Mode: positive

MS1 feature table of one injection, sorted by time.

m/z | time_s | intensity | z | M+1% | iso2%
617.156 | 239 | 2.1e1 | - | - | -
154.999 | 239 | 8.1e0 | - | - | -
130.970 | 239 | 4.7e1 | - | - | -
113.965 | 239 | 4.0e1 | - | - | -
594.168 | 239 | 2.7e1 | - | - | -
169.984 | 239 | 1.6e1 | - | - | -
442.131 | 241 | 9.1e1 | - | - | -
158.966 | 241 | 8.0e1 | - | - | -
583.139 | 241 | 1.9e1 | - | - | -
227.171 | 241 | 5.5e1 | - | - | -
130.973 | 242 | 4.1e1 | - | - | -
571.158 | 243 | 1.6e1 | - | - | -
304.174 | 244 | 6.9e1 | - | - | -
343.105 | 245 | 2.1e1 | - | - | -
933.267 | 246 | 2.3e1 | - | - | -
841.098 | 246 | 7.2e1 | - | - | -
481.109 | 247 | 6.9e1 | - | - | -
465.104 | 247 | 5.3e1 | - | - | -
111.018 | 247 | 3.1e1 | - | - | -
472.082 | 247 | 1.4e1 | - | - | -
447.098 | 247 | 1.1e2 | - | - | -
642.282 | 248 | 3.4e1 | - | - | -
610.272 | 249 | 7.2e1 | - | - | -
113.962 | 249 | 2.6e1 | - | - | -
1747.273 | 250 | 7.2e1 | - | - | -
529.135 | 250 | 3.6e1 | - | - | -
1715.351 | 250 | 2.2e1 | - | - | -
330.559 | 250 | 2.8e1 | - | - | -
181.053 | 251 | 6.6e1 | - | - | -
932.149 | 251 | 1.7e1 | - | - | -
114.075 | 251 | 9.6e0 | - | - | -
563.220 | 252 | 6.7e1 | - | - | -
159.108 | 252 | 3.1e1 | - | - | -
139.032 | 252 | 7.1e0 | - | - | -
130.971 | 252 | 4.3e1 | - | - | -
389.165 | 252 | 2.0e1 | - | - | -
111.025 | 253 | 2.9e1 | - | - | -
237.196 | 254 | 8.7e1 | - | - | -
113.968 | 254 | 3.7e1 | - | - | -
613.170 | 254 | 2.2e1 | - | - | -
463.117 | 254 | 2.8e1 | - | - | -
158.966 | 255 | 8.8e1 | - | - | -
186.960 | 255 | 2.1e1 | - | - | -
341.143 | 256 | 3.4e1 | - | - | -
1785.364 | 256 | 9.8e1 | - | - | -
600.318 | 256 | 3.3e1 | - | - | -
618.163 | 257 | 5.8e1 | - | - | -
100.514 | 257 | 1.1e1 | - | - | -
651.096 | 257 | 5.0e1 | - | - | -
1836.272 | 258 | 8.7e1 | 1 | 105 | -
537.222 | 258 | 1.5e1 | - | - | -
918.391 | 258 | 6.3e1 | - | - | -
531.055 | 259 | 1.1e1 | - | - | -
339.081 | 259 | 8.9e1 | - | - | -
666.206 | 259 | 4.9e1 | - | - | -
578.138 | 259 | 2.3e1 | - | - | -
112.013 | 260 | 1.2e1 | - | - | -
158.966 | 261 | 9.3e1 | - | - | -
113.966 | 261 | 4.6e1 | - | - | -
111.021 | 261 | 3.8e1 | - | - | -
105.034 | 262 | 9.0e1 | - | - | -
518.218 | 263 | 6.6e1 | - | - | -
760.605 | 263 | 6.1e1 | - | - | -
755.205 | 263 | 8.5e1 | - | - | -
540.173 | 264 | 2.6e1 | - | - | -
663.136 | 265 | 5.3e1 | - | - | -
1288.288 | 265 | 1.2e1 | - | - | -
219.107 | 266 | 9.5e1 | - | - | -
209.088 | 266 | 3.5e1 | - | - | -
565.156 | 267 | 8.7e1 | - | - | -
796.418 | 267 | 2.6e1 | - | - | -
623.307 | 267 | 1.2e1 | - | - | -
496.222 | 268 | 9.0e1 | - | - | -
736.762 | 268 | 8.7e1 | 3 | 115 | -
169.979 | 268 | 1.5e1 | - | - | -
515.254 | 269 | 4.6e1 | - | - | -
211.100 | 269 | 2.6e1 | - | - | -
141.982 | 269 | 1.6e1 | - | - | -
113.965 | 269 | 4.8e1 | - | - | -
536.232 | 270 | 1.2e2 | - | - | -
332.224 | 270 | 8.7e1 | - | - | -
802.235 | 270 | 7.8e1 | - | - | -
716.166 | 272 | 5.3e1 | - | - | -
114.970 | 272 | 1.4e1 | - | - | -
496.221 | 273 | 1.1e2 | - | - | -
462.276 | 274 | 5.7e1 | - | - | -
141.965 | 274 | 4.2e1 | - | - | -
145.948 | 274 | 1.2e1 | - | - | -
756.337 | 276 | 8.4e1 | - | - | -
111.020 | 276 | 3.3e1 | - | - | -
158.969 | 277 | 8.3e1 | - | - | -
163.138 | 277 | 1.2e2 | - | - | -
363.154 | 277 | 8.5e1 | - | - | -
611.167 | 278 | 1.1e2 | - | - | -
356.235 | 278 | 7.9e1 | - | - | -
111.986 | 278 | 1.9e1 | - | - | -
369.121 | 279 | 3.2e1 | - | - | -
137.065 | 279 | 1.1e2 | - | - | -
553.223 | 279 | 2.8e1 | - | - | -
594.168 | 280 | 1.1e2 | - | - | -
610.193 | 280 | 6.4e1 | - | - | -
788.222 | 280 | 1.2e2 | - | - | -
790.219 | 280 | 2.3e1 | - | - | -
905.270 | 280 | 1.1e1 | - | - | -
113.967 | 282 | 4.6e1 | - | - | -
114.076 | 282 | 1.0e1 | - | - | -
584.239 | 282 | 2.3e1 | - | - | -
736.394 | 283 | 3.8e1 | - | - | -
130.971 | 286 | 5.2e1 | - | - | -
626.178 | 286 | 3.7e1 | - | - | -
115.969 | 286 | 1.4e1 | - | - | -
756.336 | 287 | 3.4e1 | - | - | -
111.989 | 288 | 1.6e1 | - | - | -
114.074 | 288 | 1.2e1 | - | - | -
128.958 | 288 | 4.4e1 | - | - | -
448.089 | 289 | 1.7e1 | - | - | -
175.155 | 289 | 1.1e1 | - | - | -
165.055 | 290 | 4.3e1 | - | - | -
1571.413 | 291 | 1.1e2 | - | - | -
768.643 | 291 | 8.1e0 | - | - | -
1572.391 | 292 | 8.4e1 | - | - | -
1596.331 | 292 | 4.6e1 | 1 | 87 | -
829.135 | 292 | 1.6e1 | - | - | -
1595.297 | 293 | 7.5e1 | - | - | -
413.075 | 293 | 4.2e1 | - | - | -
1563.338 | 293 | 3.7e1 | - | - | -
779.220 | 293 | 2.1e1 | - | - | -
756.205 | 293 | 1.6e1 | - | - | -
825.152 | 294 | 1.0e2 | - | - | -
657.173 | 294 | 4.5e1 | - | - | -
112.018 | 294 | 1.9e1 | - | - | -
819.236 | 294 | 1.8e1 | - | - | -
779.698 | 294 | 1.2e1 | - | - | -
115.968 | 294 | 1.0e1 | - | - | -
853.155 | 294 | 9.1e0 | - | - | -
175.152 | 296 | 7.7e1 | - | - | -
389.149 | 296 | 6.6e1 | - | - | -
141.965 | 296 | 5.1e1 | - | - | -
712.266 | 296 | 2.4e1 | - | - | -
111.985 | 296 | 1.4e1 | - | - | -
111.021 | 297 | 4.3e1 | - | - | -
401.161 | 298 | 7.1e1 | - | - | -
548.054 | 298 | 2.2e1 | - | - | -
110.018 | 298 | 1.6e1 | - | - | -
355.124 | 298 | 9.5e1 | - | - | -
128.955 | 299 | 4.9e1 | - | - | -
271.101 | 299 | 2.2e1 | - | - | -
673.249 | 299 | 1.9e1 | - | - | -
559.140 | 299 | 1.2e1 | - | - | -
113.968 | 300 | 5.2e1 | - | - | -
511.240 | 301 | 3.9e1 | - | - | -
738.119 | 302 | 5.4e1 | - | - | -
565.164 | 302 | 1.2e2 | 1 | 30 | -
701.175 | 302 | 1.0e2 | - | - | -
493.141 | 302 | 5.9e1 | - | - | -
130.971 | 302 | 4.6e1 | - | - | -
128.959 | 303 | 4.4e1 | - | - | -
632.108 | 304 | 8.1e0 | - | - | -
100.509 | 305 | 1.1e1 | - | - | -
509.132 | 305 | 1.1e2 | - | - | -
307.111 | 306 | 6.6e1 | - | - | -
113.966 | 306 | 5.5e1 | - | - | -
552.264 | 307 | 9.1e1 | - | - | -
111.982 | 307 | 2.4e1 | - | - | -
393.209 | 308 | 9.7e1 | - | - | -
147.049 | 308 | 1.5e1 | - | - | -
318.034 | 309 | 4.2e1 | - | - | -
771.667 | 310 | 2.0e1 | - | - | -
112.969 | 310 | 1.0e1 | - | - | -
826.179 | 310 | 2.1e1 | - | - | -
147.042 | 310 | 1.2e1 | - | - | -
141.968 | 311 | 4.2e1 | - | - | -
158.968 | 311 | 1.0e2 | - | - | -
588.340 | 311 | 6.7e1 | - | - | -
128.956 | 311 | 5.8e1 | - | - | -
551.257 | 311 | 3.6e1 | - | - | -
607.164 | 312 | 7.7e1 | - | - | -
271.068 | 313 | 7.2e1 | - | - | -
550.250 | 314 | 8.1e1 | - | - | -
209.158 | 314 | 6.6e1 | - | - | -
111.022 | 314 | 5.1e1 | - | - | -
105.033 | 314 | 4.1e1 | - | - | -
595.130 | 314 | 9.1e0 | - | - | -
123.048 | 315 | 3.7e1 | - | - | -
169.982 | 315 | 1.1e1 | - | - | -
633.097 | 317 | 2.9e1 | - | - | -
428.229 | 317 | 4.0e1 | - | - | -
1531.291 | 318 | 9.2e1 | - | - | -
1017.289 | 318 | 4.9e1 | - | - | -
1241.400 | 318 | 5.7e1 | - | - | -
957.263 | 319 | 9.2e1 | - | - | -
1009.186 | 319 | 6.9e1 | - | - | -
565.183 | 319 | 4.6e1 | - | - | -
1019.233 | 319 | 1.2e1 | - | - | -
771.231 | 320 | 5.4e1 | - | - | -
776.255 | 320 | 1.6e1 | - | - | -
829.187 | 320 | 1.1e2 | - | - | -
506.124 | 320 | 1.9e1 | - | - | -
815.224 | 322 | 5.5e1 | - | - | -
128.955 | 324 | 6.0e1 | - | - | -
347.079 | 324 | 2.6e1 | - | - | -
520.230 | 325 | 1.2e2 | - | - | -
722.062 | 326 | 2.3e1 | - | - | -
684.196 | 326 | 8.1e1 | - | - | -
158.966 | 327 | 1.2e2 | 1 | 10 | -
110.021 | 327 | 1.9e1 | - | - | -
182.971 | 327 | 9.4e0 | - | - | -
491.129 | 328 | 9.4e1 | - | - | -
169.983 | 328 | 1.5e1 | - | - | -
176.157 | 329 | 1.3e1 | - | - | -
833.235 | 330 | 8.4e1 | - | - | -
441.222 | 330 | 4.8e1 | - | - | -
744.226 | 330 | 9.1e1 | - | - | -
509.148 | 330 | 4.5e1 | - | - | -
141.965 | 331 | 4.9e1 | - | - | -
746.244 | 331 | 4.3e1 | - | - | -
332.080 | 331 | 1.9e1 | - | - | -
774.233 | 331 | 2.3e1 | - | - | -
759.215 | 332 | 6.8e1 | - | - | -
186.964 | 332 | 3.4e1 | - | - | -
754.267 | 332 | 1.1e2 | - | - | -
649.284 | 332 | 4.0e1 | - | - | -
492.142 | 332 | 2.9e1 | - | - | -
712.214 | 333 | 3.0e1 | - | - | -
757.295 | 333 | 2.4e1 | - | - | -
519.198 | 333 | 1.6e1 | - | - | -
102.099 | 333 | 1.0e1 | - | - | -
835.254 | 334 | 6.4e1 | - | - | -
803.248 | 334 | 4.5e1 | - | - | -
596.301 | 335 | 4.3e1 | - | - | -
742.260 | 335 | 4.1e1 | - | - | -
186.969 | 337 | 4.7e1 | - | - | -
737.297 | 337 | 1.4e1 | - | - | -
182.991 | 337 | 1.3e1 | - | - | -
771.247 | 339 | 1.1e2 | - | - | -
770.250 | 339 | 1.6e1 | - | - | -
128.957 | 339 | 6.0e1 | - | - | -
112.018 | 340 | 2.9e1 | - | - | -
114.076 | 340 | 1.5e1 | - | - | -
837.309 | 340 | 1.3e1 | - | - | -
712.200 | 341 | 2.0e1 | - | - | -
739.198 | 342 | 6.7e1 | - | - | -
569.189 | 342 | 2.7e1 | - | - | -
186.963 | 342 | 3.7e1 | - | - | -
757.192 | 342 | 1.2e1 | - | - | -
579.150 | 343 | 1.1e2 | - | - | -
711.201 | 343 | 7.5e1 | - | - | -
390.199 | 343 | 3.5e1 | - | - | -
579.138 | 344 | 1.2e2 | - | - | -
916.493 | 344 | 1.8e1 | - | - | -
774.271 | 345 | 5.1e1 | - | - | -
158.969 | 345 | 1.1e2 | - | - | -
113.966 | 346 | 7.1e1 | - | - | -
926.439 | 346 | 1.0e1 | - | - | -
141.967 | 346 | 4.8e1 | - | - | -
128.953 | 347 | 6.4e1 | - | - | -
549.135 | 347 | 4.7e1 | - | - | -
1124.207 | 348 | 1.9e1 | - | - | -
271.189 | 349 | 4.7e1 | - | - | -
110.021 | 349 | 2.4e1 | - | - | -
451.258 | 349 | 3.8e1 | - | - | -
1051.868 | 350 | 2.8e1 | - | - | -
219.103 | 351 | 3.9e1 | - | - | -
558.179 | 351 | 5.9e1 | - | - | -
111.983 | 352 | 2.5e1 | - | - | -
237.964 | 354 | 9.3e1 | - | - | -
139.042 | 354 | 8.1e1 | - | - | -
141.961 | 355 | 4.8e1 | - | - | -
112.020 | 356 | 3.1e1 | - | - | -
527.161 | 356 | 3.8e1 | - | - | -
113.969 | 357 | 6.8e1 | - | - | -
1292.654 | 357 | 3.6e1 | - | - | -
1298.589 | 357 | 1.4e1 | - | - | -
1139.844 | 357 | 3.4e1 | - | - | -
110.018 | 357 | 2.1e1 | - | - | -
717.215 | 358 | 5.2e1 | - | - | -
112.016 | 359 | 2.7e1 | - | - | -
745.202 | 359 | 3.9e1 | - | - | -
493.132 | 359 | 3.0e1 | - | - | -
801.243 | 359 | 2.4e1 | - | - | -
776.242 | 362 | 3.5e1 | - | - | -
159.960 | 362 | 1.0e1 | - | - | -
469.115 | 363 | 1.0e2 | - | - | -
681.168 | 364 | 1.6e1 | - | - | -
169.985 | 365 | 1.7e1 | - | - | -
775.200 | 365 | 7.3e1 | - | - | -
719.206 | 365 | 1.9e1 | - | - | -
130.970 | 366 | 7.4e1 | - | - | -
110.020 | 366 | 2.6e1 | - | - | -
493.152 | 366 | 2.9e1 | - | - | -
111.020 | 367 | 7.5e1 | - | - | -
172.003 | 367 | 2.1e1 | - | - | -
145.934 | 367 | 1.0e1 | - | - | -
1136.888 | 367 | 1.8e1 | - | - | -
114.972 | 367 | 1.3e1 | - | - | -
269.188 | 368 | 1.1e1 | - | - | -
1704.757 | 368 | 3.7e1 | - | - | -
629.151 | 369 | 8.7e1 | - | - | -
761.207 | 369 | 3.1e1 | - | - | -
405.022 | 369 | 1.3e1 | - | - | -
803.267 | 370 | 1.2e1 | - | - | -
823.351 | 374 | 3.8e1 | - | - | -
112.018 | 374 | 3.4e1 | - | - | -
115.079 | 375 | 4.4e1 | - | - | -
112.960 | 375 | 1.7e1 | - | - | -
100.509 | 375 | 1.3e1 | - | - | -
1703.014 | 375 | 8.8e0 | - | - | -
339.093 | 376 | 1.0e1 | - | - | -
288.060 | 376 | 2.3e1 | - | - | -
114.973 | 377 | 1.0e1 | - | - | -
689.211 | 378 | 1.2e2 | - | - | -
141.960 | 378 | 4.3e1 | - | - | -
111.983 | 378 | 2.2e1 | - | - | -
115.964 | 379 | 1.7e1 | - | - | -
209.159 | 379 | 4.4e1 | - | - | -
112.020 | 379 | 3.3e1 | - | - | -
269.166 | 380 | 2.3e1 | - | - | -
179.149 | 381 | 1.2e2 | - | - | -
481.320 | 381 | 1.0e2 | - | - | -
128.957 | 381 | 7.7e1 | - | - | -
301.263 | 381 | 6.5e1 | - | - | -
197.158 | 381 | 4.4e1 | - | - | -
161.138 | 381 | 6.2e1 | - | - | -
613.169 | 381 | 5.3e1 | - | - | -
215.166 | 381 | 3.2e1 | - | - | -
811.305 | 381 | 2.0e1 | - | - | -
186.965 | 382 | 4.6e1 | - | - | -
159.968 | 382 | 1.5e1 | - | - | -
457.123 | 382 | 6.1e1 | - | - | -
669.191 | 383 | 8.4e1 | - | - | -
113.966 | 384 | 7.0e1 | - | - | -
141.963 | 384 | 5.9e1 | - | - | -
677.275 | 385 | 1.4e1 | - | - | -
1462.183 | 385 | 3.2e1 | - | - | -
547.302 | 386 | 6.0e1 | - | - | -
824.308 | 386 | 2.0e1 | - | - | -
873.198 | 386 | 8.7e1 | - | - | -
1136.702 | 386 | 1.0e1 | - | - | -
111.523 | 387 | 1.3e1 | - | - | -
112.018 | 387 | 2.6e1 | - | - | -
128.954 | 388 | 7.1e1 | - | - | -
1705.511 | 388 | 2.3e1 | - | - | -
100.509 | 388 | 1.5e1 | - | - | -
1704.822 | 388 | 2.2e1 | - | - | -
141.967 | 389 | 7.0e1 | - | - | -
130.974 | 389 | 6.7e1 | - | - | -
821.263 | 389 | 1.1e1 | - | - | -
419.102 | 390 | 1.1e2 | - | - | -
269.153 | 390 | 4.0e1 | - | - | -
405.128 | 390 | 5.5e1 | - | - | -
159.972 | 391 | 2.1e1 | - | - | -
1123.077 | 391 | 1.2e1 | - | - | -
111.984 | 391 | 2.8e1 | - | - | -
675.250 | 393 | 1.2e1 | - | - | -
699.201 | 394 | 3.7e1 | - | - | -
186.963 | 394 | 5.3e1 | - | - | -
110.018 | 396 | 2.5e1 | - | - | -
607.257 | 396 | 7.0e0 | - | - | -
115.962 | 397 | 1.8e1 | - | - | -
982.964 | 397 | 1.0e1 | - | - | -
316.244 | 398 | 2.7e1 | - | - | -
113.966 | 398 | 7.3e1 | - | - | -
729.353 | 398 | 3.2e1 | - | - | -
531.307 | 398 | 1.7e1 | - | - | -
771.355 | 398 | 1.2e1 | - | - | -
764.408 | 399 | 3.9e1 | - | - | -
139.996 | 399 | 1.6e1 | - | - | -
301.258 | 400 | 3.8e1 | - | - | -
111.986 | 400 | 2.8e1 | - | - | -
1209.550 | 400 | 1.0e1 | - | - | -
100.508 | 401 | 2.0e1 | - | - | -
481.311 | 401 | 1.1e1 | - | - | -
112.024 | 402 | 2.7e1 | - | - | -
110.018 | 402 | 2.4e1 | - | - | -
313.281 | 405 | 9.8e0 | - | - | -
1285.630 | 406 | 2.1e1 | - | - | -
129.947 | 406 | 1.2e1 | - | - | -
112.017 | 407 | 4.0e1 | - | - | -
186.965 | 408 | 6.3e1 | - | - | -
339.108 | 408 | 7.1e0 | - | - | -
113.966 | 408 | 7.7e1 | - | - | -
675.220 | 408 | 2.3e1 | - | - | -
171.998 | 408 | 1.9e1 | - | - | -
219.078 | 409 | 9.1e0 | - | - | -
110.016 | 409 | 3.2e1 | - | - | -
1707.698 | 410 | 1.0e1 | - | - | -
114.069 | 410 | 8.0e0 | - | - | -
130.970 | 411 | 8.0e1 | - | - | -
100.509 | 411 | 2.4e1 | - | - | -
115.964 | 411 | 2.1e1 | - | - | -
110.020 | 412 | 2.3e1 | - | - | -
258.897 | 412 | 1.3e1 | - | - | -
1139.115 | 412 | 8.1e0 | - | - | -
141.965 | 412 | 6.9e1 | - | - | -
114.977 | 412 | 1.7e1 | - | - | -
100.512 | 416 | 2.1e1 | - | - | -
169.987 | 416 | 2.2e1 | - | - | -
128.958 | 418 | 7.8e1 | - | - | -
112.959 | 418 | 1.2e1 | - | - | -
110.019 | 419 | 2.4e1 | - | - | -
